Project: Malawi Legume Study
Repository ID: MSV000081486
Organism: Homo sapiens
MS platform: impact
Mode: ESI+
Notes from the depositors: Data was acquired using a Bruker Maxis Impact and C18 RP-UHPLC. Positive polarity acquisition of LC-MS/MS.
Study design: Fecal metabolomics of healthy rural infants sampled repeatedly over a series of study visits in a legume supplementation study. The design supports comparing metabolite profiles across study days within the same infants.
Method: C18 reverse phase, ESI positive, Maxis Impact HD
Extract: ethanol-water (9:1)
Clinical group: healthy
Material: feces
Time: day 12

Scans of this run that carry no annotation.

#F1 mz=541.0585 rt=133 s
156.0129   42%
177.9759   5%
271.0325   100%
272.0321   13%
287.0638   4%
345.0018   4%
375.7492   3%
395.1663   4%
466.4951   3%
539.1859   4%

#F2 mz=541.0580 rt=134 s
156.0132   40%
204.1004   3%
270.7402   3%
271.0330   100%
272.0320   14%
273.0279   8%
274.0692   3%
363.0253   5%
396.2067   4%
539.1169   4%

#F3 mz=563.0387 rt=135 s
239.0818   8%
256.9221   8%
293.0145   100%
294.0198   14%
295.0095   12%
311.0255   10%
401.0221   8%
485.8940   9%
500.9316   8%
512.1071   10%

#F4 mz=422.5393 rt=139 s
116.9876   57%
149.0128   98%
167.0261   61%
251.1847   42%
315.1858   63%
321.9191   48%
348.4048   51%
362.9182   49%
377.0124   100%
383.1990   45%

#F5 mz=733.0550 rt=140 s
229.9301   26%
230.1202   25%
279.9958   24%
376.9930   27%
386.0308   40%
415.6750   26%
428.0714   26%
622.0297   100%
623.0231   52%
644.0071   60%

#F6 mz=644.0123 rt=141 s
178.0903   6%
274.0390   7%
352.1604   7%
368.8798   6%
512.8431   6%
622.0288   11%
627.2308   6%
641.0041   19%
641.4905   6%
644.0081   100%

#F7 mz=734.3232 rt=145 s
131.0027   47%
138.0546   52%
244.1331   50%
377.0175   39%
397.0318   37%
591.3196   47%
599.5477   32%
622.0349   100%
644.0144   46%
650.0059   36%

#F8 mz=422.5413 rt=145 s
131.0005   88%
149.0141   84%
151.0507   100%
166.9958   78%
211.1502   90%
247.0948   67%
273.1263   71%
306.1071   82%
309.1435   80%
331.2250   90%

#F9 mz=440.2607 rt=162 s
147.0455   32%
206.1190   24%
257.1860   10%
276.2180   5%
277.1972   12%
294.1754   5%
294.2179   17%
375.0628   4%
438.2384   4%
440.2563   100%

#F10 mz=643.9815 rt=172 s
216.0197   24%
258.1027   23%
331.8588   24%
376.8441   24%
472.6977   26%
503.9982   24%
583.0709   24%
610.0001   27%
639.2513   31%
641.0002   100%

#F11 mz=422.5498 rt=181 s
98.9766   22%
136.9201   24%
149.0045   29%
243.9442   32%
275.1245   20%
357.9623   21%
377.0186   100%
377.8226   20%
382.7430   20%
402.0999   23%

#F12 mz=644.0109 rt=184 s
118.0751   6%
314.9527   6%
353.1851   7%
436.9419   6%
454.0375   8%
484.2302   7%
582.0187   7%
602.0176   11%
640.9979   13%
644.0135   100%

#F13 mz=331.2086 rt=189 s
149.0626   10%
156.0342   6%
158.0772   5%
273.9478   7%
281.0029   5%
294.0356   5%
294.9955   7%
307.0292   5%
329.1960   6%
331.2080   100%

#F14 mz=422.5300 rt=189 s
131.0046   45%
167.0191   29%
180.1037   34%
237.0893   32%
364.9666   26%
377.0265   100%
380.0122   29%
393.9544   30%
393.9822   26%
395.9001   30%

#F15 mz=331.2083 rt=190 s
109.1031   9%
120.0012   6%
150.0589   7%
161.1400   8%
180.0994   6%
209.0138   6%
245.9797   7%
303.1240   9%
329.1862   13%
331.2088   100%

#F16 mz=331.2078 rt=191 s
121.9887   7%
149.0592   49%
209.0378   8%
233.1697   8%
239.0827   8%
248.9651   7%
311.6615   9%
329.1248   9%
329.1625   8%
331.2079   100%

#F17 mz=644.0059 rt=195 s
99.9821   7%
131.0907   8%
343.0702   8%
387.2520   8%
397.0911   7%
400.8713   11%
464.7061   8%
621.9398   8%
641.0334   8%
644.0021   100%

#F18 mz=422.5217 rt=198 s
149.0145   54%
167.0228   51%
195.9297   47%
265.9468   47%
287.9497   51%
294.1122   58%
324.9569   62%
354.0735   65%
359.2142   56%
377.0131   100%

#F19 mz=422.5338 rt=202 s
149.0122   74%
194.9801   46%
201.0122   50%
303.0202   43%
339.3804   43%
377.0106   80%
379.9641   54%
388.9540   43%
397.0311   100%
409.9903   57%

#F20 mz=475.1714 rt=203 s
145.0563   9%
177.0601   9%
213.0779   10%
297.6945   8%
299.1385   100%
411.5040   13%
429.1726   9%
443.9715   10%
446.0894   9%
475.1742   36%

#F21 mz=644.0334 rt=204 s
193.1001   56%
312.9579   50%
343.1259   51%
450.0631   51%
480.0305   53%
561.4838   85%
602.0168   100%
622.0278   62%
640.9960   93%
641.5024   60%

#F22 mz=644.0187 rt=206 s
268.9930   6%
291.1137   12%
385.6753   9%
391.6981   6%
440.4062   6%
535.0516   6%
596.6519   7%
640.9975   8%
641.2554   6%
644.0116   100%

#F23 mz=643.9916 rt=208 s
170.0127   35%
332.9319   35%
339.2034   35%
424.9813   33%
472.9639   30%
572.2926   28%
594.8243   28%
602.0184   100%
623.0372   50%
641.0112   28%

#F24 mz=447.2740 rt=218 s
149.0196   9%
150.9994   8%
195.0060   9%
226.0495   9%
227.1301   8%
284.0633   10%
346.6558   10%
375.0888   11%
376.2525   10%
447.2691   100%

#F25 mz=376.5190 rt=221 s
98.9711   39%
115.0862   49%
131.0044   100%
167.0237   91%
268.9991   47%
329.0933   37%
331.0566   48%
334.0143   45%
353.1682   48%
369.3772   43%

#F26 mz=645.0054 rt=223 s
212.0276   54%
226.1207   51%
409.1212   51%
431.0791   56%
433.1797   71%
470.1415   54%
526.8665   52%
545.9025   73%
622.0294   100%
625.1920   65%

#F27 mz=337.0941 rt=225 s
123.0778   70%
145.1017   89%
169.0213   100%
197.0224   89%
216.8909   70%
223.0004   81%
247.0564   70%
305.0869   86%
309.8573   81%
325.2395   84%

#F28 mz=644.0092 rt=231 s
253.1039   10%
300.0760   11%
350.8650   9%
380.3065   12%
464.5332   11%
545.9158   11%
598.5170   10%
602.6450   9%
622.0532   9%
644.0084   100%

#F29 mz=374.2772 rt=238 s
210.9231   10%
213.1650   26%
241.2097   10%
247.1765   7%
261.1825   7%
322.0829   7%
348.0164   9%
355.2662   100%
356.2702   32%
357.2704   9%

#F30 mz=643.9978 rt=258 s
143.1200   67%
191.0150   70%
205.0031   72%
219.0794   67%
325.2652   72%
376.2614   67%
403.3865   100%
450.9856   74%
545.2053   72%
602.0272   93%

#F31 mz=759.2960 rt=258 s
237.1036   25%
297.1219   75%
299.0914   34%
299.1302   30%
583.2559   100%
584.2540   80%
585.2573   34%
639.0812   26%
667.3328   25%
756.9896   30%

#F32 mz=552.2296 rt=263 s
395.2317   45%
413.2358   52%
414.2432   29%
415.2529   17%
431.2515   45%
493.1907   58%
511.2087   31%
529.2130   100%
530.2254   20%
550.6311   24%

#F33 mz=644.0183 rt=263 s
191.0683   6%
215.1828   6%
385.0588   7%
450.7771   6%
539.9789   9%
569.0595   7%
603.2526   14%
605.2672   9%
641.5188   8%
644.0096   100%

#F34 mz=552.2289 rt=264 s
395.2307   30%
413.1863   22%
413.2362   44%
431.2457   24%
432.2468   20%
493.2052   27%
495.9376   12%
511.2019   50%
529.2169   100%
530.2115   37%

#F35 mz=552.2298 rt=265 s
395.2281   38%
413.2357   85%
414.2419   24%
431.2503   43%
449.2647   12%
493.1946   46%
511.2013   38%
512.2088   16%
529.2115   100%
530.2190   48%

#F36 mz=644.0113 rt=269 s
147.0423   7%
244.8309   7%
280.9866   8%
329.2155   9%
337.1164   11%
407.9312   8%
523.3008   8%
534.0612   7%
575.6415   8%
644.0054   100%

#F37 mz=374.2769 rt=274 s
147.1165   5%
159.1157   9%
227.1838   5%
239.1807   8%
245.1557   6%
254.2040   7%
337.2562   6%
355.2641   100%
356.2683   33%
374.2789   15%

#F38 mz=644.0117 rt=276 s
132.9301   9%
267.0838   11%
326.0685   9%
379.9402   9%
455.7762   9%
472.7133   9%
544.5283   9%
591.2283   9%
641.0060   17%
644.0125   100%

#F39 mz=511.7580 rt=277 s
129.0566   9%
139.1129   15%
279.0390   12%
335.0260   10%
481.0781   25%
492.2605   9%
500.2434   100%
500.7484   53%
501.2448   14%
501.7451   17%

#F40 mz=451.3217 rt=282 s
121.0990   12%
147.1159   11%
189.1651   10%
305.2379   11%
339.2848   18%
362.8217   11%
414.3036   100%
415.2731   15%
415.3045   18%
432.3098   21%

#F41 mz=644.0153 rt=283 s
115.9648   11%
320.9453   7%
414.9711   14%
474.9143   9%
532.9600   8%
555.2189   10%
556.0086   8%
602.0165   9%
619.0724   9%
644.0104   100%

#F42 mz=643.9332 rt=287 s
99.9853   65%
205.0170   65%
208.9707   100%
265.1403   78%
321.9485   72%
468.7738   61%
504.5107   72%
569.9650   74%
582.1231   89%
622.0158   63%

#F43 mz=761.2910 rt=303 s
184.0748   6%
240.1236   7%
275.9553   7%
279.1121   7%
299.1412   100%
300.1438   28%
475.1685   72%
476.1748   22%
506.4809   8%
761.2953   13%

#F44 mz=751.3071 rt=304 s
261.0493   10%
337.8638   12%
436.7918   10%
437.1947   100%
438.1453   13%
438.1960   29%
613.5731   12%
682.1024   12%
729.0396   16%
732.2133   10%

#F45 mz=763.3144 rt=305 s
287.1447   7%
299.1383   100%
300.1456   44%
457.1680   13%
475.1676   82%
476.1738   30%
477.1807   8%
585.2752   11%
638.4119   7%
761.3067   9%

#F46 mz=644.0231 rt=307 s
152.8862   40%
278.2156   40%
325.1842   39%
410.8870   46%
447.0893   61%
461.1243   46%
583.0245   42%
585.9399   46%
641.0140   100%
642.3517   40%

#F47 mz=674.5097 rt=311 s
117.0915   52%
245.0635   43%
296.0646   43%
320.0746   47%
322.9590   65%
407.3029   43%
538.4969   47%
540.1382   53%
655.2756   60%
674.5161   100%

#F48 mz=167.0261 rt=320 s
74.9736   7%
84.9589   100%
102.9724   27%
103.0068   7%
115.0233   6%
120.9815   10%
125.9825   16%
138.9943   7%
143.9984   33%
149.1359   7%

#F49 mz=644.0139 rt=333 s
299.2592   17%
303.1136   9%
420.9305   10%
434.0151   8%
505.2910   12%
532.4408   10%
587.1852   10%
617.9778   9%
622.0168   13%
644.0125   100%

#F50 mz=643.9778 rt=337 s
136.9221   67%
183.0082   76%
281.0466   67%
300.0916   69%
300.8719   100%
443.5390   79%
445.0057   67%
452.9375   93%
531.3151   81%
567.1968   76%

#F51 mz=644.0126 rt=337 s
283.0307   12%
303.9564   11%
462.0915   9%
475.2094   8%
515.1320   9%
539.0297   11%
539.2829   11%
554.8577   8%
641.4816   9%
644.0126   100%

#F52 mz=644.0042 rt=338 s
159.0130   58%
269.0388   61%
364.2643   68%
431.1936   66%
455.1423   68%
500.9847   71%
594.9506   58%
602.0225   73%
602.9083   100%
641.0203   83%

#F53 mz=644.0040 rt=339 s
184.1230   100%
228.9767   71%
321.9473   79%
340.0707   71%
439.1279   71%
465.2339   89%
551.5557   89%
563.0265   82%
565.0115   76%
613.2202   76%

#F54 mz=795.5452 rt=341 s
186.0730   4%
213.1152   3%
278.1295   4%
420.8506   4%
437.9428   4%
497.2212   4%
740.8173   5%
787.0912   3%
792.5729   7%
795.5419   100%

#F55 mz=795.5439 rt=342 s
184.0711   2%
287.0020   2%
295.1041   2%
495.1819   2%
597.3179   2%
672.8311   2%
732.0590   2%
749.0290   2%
750.5687   2%
795.5460   100%

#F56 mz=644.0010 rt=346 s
317.0594   12%
320.2191   12%
335.9469   12%
384.2297   9%
409.2000   10%
453.8475   9%
539.2811   13%
641.0090   9%
642.3836   10%
644.0089   100%

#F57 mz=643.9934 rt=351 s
258.8731   73%
297.1781   80%
317.0689   100%
346.8958   80%
346.9306   73%
398.9980   76%
554.0159   89%
556.8780   100%
557.2646   73%
585.9456   84%

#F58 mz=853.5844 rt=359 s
184.0726   6%
226.9599   5%
408.0348   6%
499.2006   5%
530.1995   4%
555.3129   5%
676.2609   5%
700.4390   4%
831.0215   5%
853.5825   100%

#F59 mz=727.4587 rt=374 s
79.0589   6%
176.1116   6%
184.0762   15%
309.0400   7%
340.1401   8%
527.8127   6%
619.2759   6%
624.2678   6%
625.2812   6%
727.4633   100%

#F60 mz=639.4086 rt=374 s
141.0537   9%
149.1341   8%
230.1226   8%
266.8497   10%
420.9814   8%
489.3455   8%
545.0035   9%
553.3050   19%
554.2935   12%
639.4058   100%
